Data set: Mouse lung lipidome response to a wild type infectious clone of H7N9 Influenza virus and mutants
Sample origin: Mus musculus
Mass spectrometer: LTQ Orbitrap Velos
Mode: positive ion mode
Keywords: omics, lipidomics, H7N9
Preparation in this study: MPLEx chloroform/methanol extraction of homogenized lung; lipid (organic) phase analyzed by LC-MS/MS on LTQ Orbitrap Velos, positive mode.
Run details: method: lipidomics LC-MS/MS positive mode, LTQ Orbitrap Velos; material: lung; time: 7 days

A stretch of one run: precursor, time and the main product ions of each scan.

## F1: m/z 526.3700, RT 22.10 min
183.992 (13), 185.004 (6), 186.019 (4), 341.324 (3), 463.380 (4), 465.233 (30), 470.118 (2), 481.389 (6), 506.401 (3), 508.360 (100), 509.416 (7)

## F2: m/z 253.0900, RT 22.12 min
59.088 (15), 111.134 (5), 123.023 (10), 125.110 (3), 127.150 (3), 137.156 (5), 139.000 (2), 153.072 (4), 165.065 (3), 169.144 (7), 175.096 (5), 177.077 (6), 179.150 (4), 183.230 (6), 193.052 (14), 194.015 (2), 195.005 (34), 197.200 (5), 207.178 (6), 210.955 (60), 217.186 (18), 235.174 (100), 236.178 (5)

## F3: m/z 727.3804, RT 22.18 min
183.988 (18), 371.168 (10), 463.278 (9), 542.536 (9), 585.317 (9), 586.420 (19), 607.664 (26), 611.485 (11), 628.580 (22), 629.649 (100), 630.596 (9), 639.460 (9), 642.471 (9), 645.439 (11), 653.464 (14), 663.656 (16), 664.542 (12), 667.501 (37), 668.615 (30), 669.562 (69), 671.445 (9), 682.450 (15), 691.500 (13), 694.481 (16), 695.599 (18), 708.598 (28), 709.547 (63), 710.462 (11)

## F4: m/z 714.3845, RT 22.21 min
147.116 (2), 175.015 (3), 181.025 (39), 184.072 (6), 189.030 (8), 227.045 (8), 241.061 (4), 245.092 (13), 257.056 (4), 283.108 (19), 297.124 (3), 313.119 (62), 327.134 (3), 339.171 (2), 353.186 (3), 369.181 (100), 383.196 (4), 501.140 (7), 557.204 (62), 613.266 (56), 669.328 (15)

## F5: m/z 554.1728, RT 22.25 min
296.307 (2), 327.391 (4), 371.148 (4), 413.415 (3), 445.455 (3), 473.319 (8), 490.539 (2), 491.502 (17), 494.468 (5), 496.505 (3), 508.495 (4), 509.427 (32), 518.392 (4), 519.255 (2), 535.508 (10), 536.483 (21), 537.489 (100)

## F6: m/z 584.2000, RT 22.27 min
223.108 (3), 225.109 (2), 356.211 (2), 357.140 (4), 371.134 (37), 372.132 (28), 373.122 (100), 373.883 (2), 447.195 (2), 520.716 (5), 521.342 (16), 538.912 (3), 566.441 (3)

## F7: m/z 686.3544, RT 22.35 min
184.098 (13), 341.117 (12), 342.072 (8), 343.017 (12), 355.062 (11), 356.080 (15), 357.146 (34), 371.249 (6), 413.200 (7), 429.072 (62), 430.106 (47), 431.087 (100), 432.151 (14), 446.301 (6), 447.152 (6), 545.535 (8), 546.432 (46), 588.645 (14), 605.560 (16), 610.229 (7), 623.432 (22), 627.494 (68), 628.489 (14), 641.542 (16), 643.503 (7), 651.572 (23), 668.476 (42), 669.628 (58)

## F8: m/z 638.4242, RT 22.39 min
100.112 (7), 184.072 (23), 301.208 (3), 337.021 (5), 338.025 (2), 393.085 (7), 394.088 (8), 470.118 (3), 497.378 (3), 525.178 (13), 526.180 (35), 581.238 (12), 582.242 (100)

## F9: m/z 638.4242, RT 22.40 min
184.013 (2), 453.452 (2), 497.365 (6), 526.261 (4), 575.476 (3), 580.496 (4), 581.281 (17), 582.292 (100), 583.366 (4), 593.516 (5), 620.451 (10)

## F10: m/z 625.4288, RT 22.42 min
184.065 (9), 219.062 (55), 221.024 (7), 339.294 (10), 341.348 (9), 343.288 (8), 369.300 (16), 437.235 (9), 440.311 (60), 482.399 (23), 483.427 (12), 484.396 (57), 493.317 (8), 508.350 (7), 526.540 (6), 527.452 (10), 551.416 (11), 561.452 (9), 562.340 (17), 565.356 (27), 567.255 (20), 579.620 (12), 580.493 (17), 583.266 (7), 606.632 (21), 607.380 (100), 608.368 (43), 625.426 (92)

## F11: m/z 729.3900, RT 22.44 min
184.067 (10), 283.277 (13), 368.330 (11), 469.487 (13), 473.146 (15), 483.468 (14), 544.558 (18), 546.587 (15), 547.448 (13), 588.491 (24), 608.377 (10), 609.652 (23), 613.644 (15), 624.556 (11), 630.846 (18), 631.695 (36), 644.531 (15), 647.558 (12), 653.427 (38), 666.620 (20), 669.554 (58), 670.561 (83), 671.526 (60), 684.442 (13), 697.556 (17), 710.630 (35), 711.551 (100), 712.497 (21)

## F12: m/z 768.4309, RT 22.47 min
100.112 (100), 181.025 (6), 184.072 (7), 245.092 (2), 283.108 (4), 313.119 (11), 369.181 (20), 557.203 (13), 613.265 (11), 669.326 (4)

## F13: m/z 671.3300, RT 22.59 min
181.025 (5), 184.073 (2), 283.108 (3), 284.111 (3), 313.119 (6), 314.121 (8), 315.124 (6), 369.181 (20), 370.184 (31), 371.187 (30), 557.205 (2), 558.206 (14), 559.209 (31), 614.268 (19), 615.272 (100), 671.333 (84)

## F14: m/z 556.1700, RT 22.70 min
229.060 (5), 283.237 (4), 311.342 (14), 313.193 (24), 316.132 (10), 323.075 (4), 369.347 (4), 375.394 (5), 381.349 (9), 389.459 (8), 413.432 (4), 425.319 (4), 437.378 (4), 457.360 (10), 469.262 (5), 482.398 (7), 492.480 (9), 493.372 (54), 495.666 (9), 496.514 (7), 498.456 (12), 501.288 (7), 510.479 (9), 511.353 (42), 519.983 (4), 537.439 (15), 538.456 (100), 539.482 (63)

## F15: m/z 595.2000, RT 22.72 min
195.104 (7), 360.325 (6), 379.358 (6), 393.415 (25), 401.302 (11), 405.479 (7), 415.396 (6), 421.509 (8), 454.429 (23), 457.291 (6), 463.392 (7), 465.431 (6), 467.374 (6), 481.662 (7), 483.411 (10), 488.192 (12), 519.416 (8), 531.549 (7), 533.374 (6), 535.536 (16), 537.433 (24), 541.524 (9), 549.547 (12), 550.493 (14), 559.343 (9), 576.540 (14), 577.484 (100), 578.392 (7)

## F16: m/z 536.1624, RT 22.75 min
100.112 (4), 147.065 (5), 149.044 (72), 167.054 (14), 184.073 (2), 221.083 (12), 223.062 (9), 225.042 (8), 239.094 (7), 281.050 (75), 299.060 (100), 326.964 (8), 341.016 (9), 344.975 (33), 355.070 (3), 359.027 (12), 415.035 (18)

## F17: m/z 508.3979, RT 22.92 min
141.119 (2), 289.104 (5), 307.162 (44), 367.348 (3), 421.324 (2), 444.076 (4), 445.320 (100), 463.305 (37), 490.391 (10), 491.404 (3)

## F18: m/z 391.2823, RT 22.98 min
113.061 (30), 148.945 (91), 166.934 (21), 260.257 (5), 261.121 (21), 279.163 (100), 331.311 (2), 373.298 (12)

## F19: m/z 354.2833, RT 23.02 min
103.053 (100), 175.022 (73), 309.289 (4), 336.388 (12), 337.213 (35)

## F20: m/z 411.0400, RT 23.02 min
217.017 (100), 327.076 (5), 369.124 (5)

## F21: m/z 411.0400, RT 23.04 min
216.980 (100), 369.182 (2), 392.422 (3), 393.251 (12)

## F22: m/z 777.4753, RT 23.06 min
191.067 (3), 321.127 (6), 377.205 (10), 422.361 (3), 462.311 (2), 463.280 (3), 504.275 (3), 508.303 (2), 528.189 (3), 584.260 (4), 592.612 (13), 602.272 (4), 640.331 (18), 653.676 (3), 678.396 (3), 692.404 (3), 695.454 (3), 696.397 (100), 714.453 (4), 717.510 (2), 741.458 (3), 758.826 (3), 759.597 (13), 760.575 (3)

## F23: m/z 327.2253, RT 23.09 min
137.174 (2), 174.984 (10), 197.128 (2), 250.999 (100), 251.915 (5), 253.225 (8), 267.208 (10), 281.303 (3), 282.323 (3), 284.293 (4), 285.275 (5), 291.301 (4), 295.370 (4), 309.240 (22), 310.334 (10)

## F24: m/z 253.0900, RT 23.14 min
100.095 (2), 107.105 (2), 121.027 (4), 123.113 (4), 127.056 (3), 136.073 (3), 137.095 (4), 151.091 (7), 153.078 (8), 161.180 (2), 165.137 (5), 168.945 (6), 175.086 (5), 177.058 (4), 191.125 (3), 193.104 (12), 194.992 (30), 195.958 (2), 197.142 (8), 207.148 (16), 210.958 (53), 211.820 (3), 217.197 (28), 225.158 (5), 235.128 (100), 236.179 (5)

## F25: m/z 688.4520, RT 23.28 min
184.018 (100), 327.246 (2), 397.250 (3), 415.270 (2), 433.121 (2), 503.495 (4), 505.450 (2), 506.539 (2), 547.426 (3), 590.613 (3), 629.525 (3), 653.630 (4), 656.524 (2), 670.422 (11), 671.548 (15)

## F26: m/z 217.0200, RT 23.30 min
102.999 (4), 107.127 (9), 107.998 (3), 111.126 (4), 111.840 (6), 115.049 (14), 117.086 (3), 129.128 (6), 131.010 (2), 133.049 (5), 137.035 (2), 147.148 (9), 155.020 (45), 157.132 (100), 157.964 (30), 173.046 (68), 174.102 (4), 175.116 (10), 175.981 (57), 185.148 (3), 199.147 (84), 200.086 (32)

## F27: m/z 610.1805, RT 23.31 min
100.112 (3), 149.044 (15), 167.054 (5), 184.072 (11), 221.083 (29), 225.042 (2), 239.094 (14), 266.998 (5), 281.050 (15), 285.008 (30), 299.060 (18), 344.976 (5), 355.068 (100), 400.983 (12), 415.035 (10), 418.994 (7), 425.324 (3)

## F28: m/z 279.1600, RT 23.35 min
109.060 (3), 123.071 (4), 147.069 (3), 148.924 (23), 151.145 (4), 163.143 (3), 165.126 (2), 166.954 (7), 177.128 (3), 179.134 (3), 181.062 (3), 183.129 (3), 195.145 (5), 204.962 (100), 207.038 (2), 209.066 (3), 215.174 (2), 219.131 (6), 221.102 (4), 223.039 (4), 233.128 (4), 235.087 (2), 237.216 (2), 243.130 (18), 261.158 (52), 262.167 (4)

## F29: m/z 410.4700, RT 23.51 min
99.104 (1), 100.081 (1), 123.044 (2), 216.922 (43), 328.235 (4), 347.257 (1), 350.314 (4), 351.193 (1), 364.160 (2), 365.212 (8), 368.448 (1), 369.166 (2), 374.247 (1), 375.326 (2), 392.306 (12), 393.193 (10), 410.472 (100)

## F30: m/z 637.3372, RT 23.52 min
165.030 (15), 184.072 (2), 229.098 (3), 239.082 (2), 241.061 (7), 297.124 (13), 337.022 (3), 353.186 (100), 393.085 (5), 469.156 (2), 525.156 (8), 525.222 (24), 581.203 (12), 581.284 (85), 637.340 (85)
